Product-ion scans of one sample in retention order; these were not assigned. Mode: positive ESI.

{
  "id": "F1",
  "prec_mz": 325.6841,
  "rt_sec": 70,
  "mz": [70.067, 116.070, 129.102, 144.080, 145.085, 150.092, 185.108, 213.124, 216.120, 305.152],
  "ab": [4, 4, 13, 100, 12, 5, 4, 14, 4, 6]
}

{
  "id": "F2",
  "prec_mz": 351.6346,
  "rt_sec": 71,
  "mz": [86.097, 136.076, 137.081, 141.063, 230.053, 242.053, 260.055, 273.078, 299.065, 325.080],
  "ab": [26, 100, 13, 9, 8, 11, 23, 12, 10, 18]
}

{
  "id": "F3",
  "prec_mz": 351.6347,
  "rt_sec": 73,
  "mz": [86.097, 119.049, 136.075, 222.067, 242.045, 249.160, 260.056, 273.083, 317.076, 325.080],
  "ab": [12, 9, 100, 4, 12, 6, 13, 5, 9, 10]
}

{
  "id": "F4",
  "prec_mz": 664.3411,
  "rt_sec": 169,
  "mz": [230.139, 260.160, 293.150, 321.145, 323.160, 333.145, 351.155, 479.215, 580.297, 610.309],
  "ab": [49, 43, 71, 62, 87, 52, 72, 48, 67, 100]
}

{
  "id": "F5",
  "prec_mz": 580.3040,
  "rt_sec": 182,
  "mz": [110.071, 173.129, 230.114, 263.139, 264.141, 346.125, 538.283, 538.785, 553.286, 553.790],
  "ab": [17, 36, 100, 65, 15, 12, 16, 16, 19, 14]
}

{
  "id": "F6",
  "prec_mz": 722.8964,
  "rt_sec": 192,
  "mz": [147.076, 227.101, 229.154, 244.129, 245.131, 311.123, 360.193, 440.249, 514.286, 695.880],
  "ab": [16, 5, 21, 100, 13, 5, 4, 4, 5, 5]
}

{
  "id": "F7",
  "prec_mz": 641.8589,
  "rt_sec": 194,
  "mz": [86.095, 129.100, 147.073, 173.125, 201.120, 216.095, 227.098, 244.124, 245.126, 263.134],
  "ab": [7, 5, 25, 13, 8, 5, 6, 100, 10, 4]
}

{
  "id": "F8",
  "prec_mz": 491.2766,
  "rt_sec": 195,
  "mz": [70.064, 116.069, 120.078, 136.072, 199.105, 217.128, 227.099, 229.114, 229.149, 344.173],
  "ab": [14, 13, 30, 43, 22, 14, 26, 14, 100, 28]
}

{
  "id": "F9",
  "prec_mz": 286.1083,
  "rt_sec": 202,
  "mz": [123.043, 135.079, 140.999, 149.058, 151.056, 155.015, 163.074, 164.081, 165.085, 197.061],
  "ab": [10, 30, 7, 12, 8, 8, 100, 87, 9, 47]
}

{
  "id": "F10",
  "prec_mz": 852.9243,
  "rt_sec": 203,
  "mz": [173.091, 228.133, 329.181, 491.736, 500.741, 564.768, 614.304, 655.822, 785.379, 785.881],
  "ab": [69, 75, 79, 84, 86, 100, 98, 90, 94, 83]
}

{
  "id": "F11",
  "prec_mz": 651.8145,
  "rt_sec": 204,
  "mz": [216.120, 217.129, 270.116, 313.151, 337.220, 343.161, 361.172, 427.251, 634.323, 635.325],
  "ab": [67, 32, 64, 56, 28, 40, 53, 40, 100, 35]
}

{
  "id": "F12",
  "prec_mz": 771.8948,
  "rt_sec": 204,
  "mz": [157.094, 173.090, 185.089, 189.121, 419.714, 483.742, 533.279, 583.799, 584.302, 704.351],
  "ab": [100, 39, 70, 50, 41, 56, 50, 81, 56, 39]
}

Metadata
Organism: Mus musculus
Instrument: impact
Method: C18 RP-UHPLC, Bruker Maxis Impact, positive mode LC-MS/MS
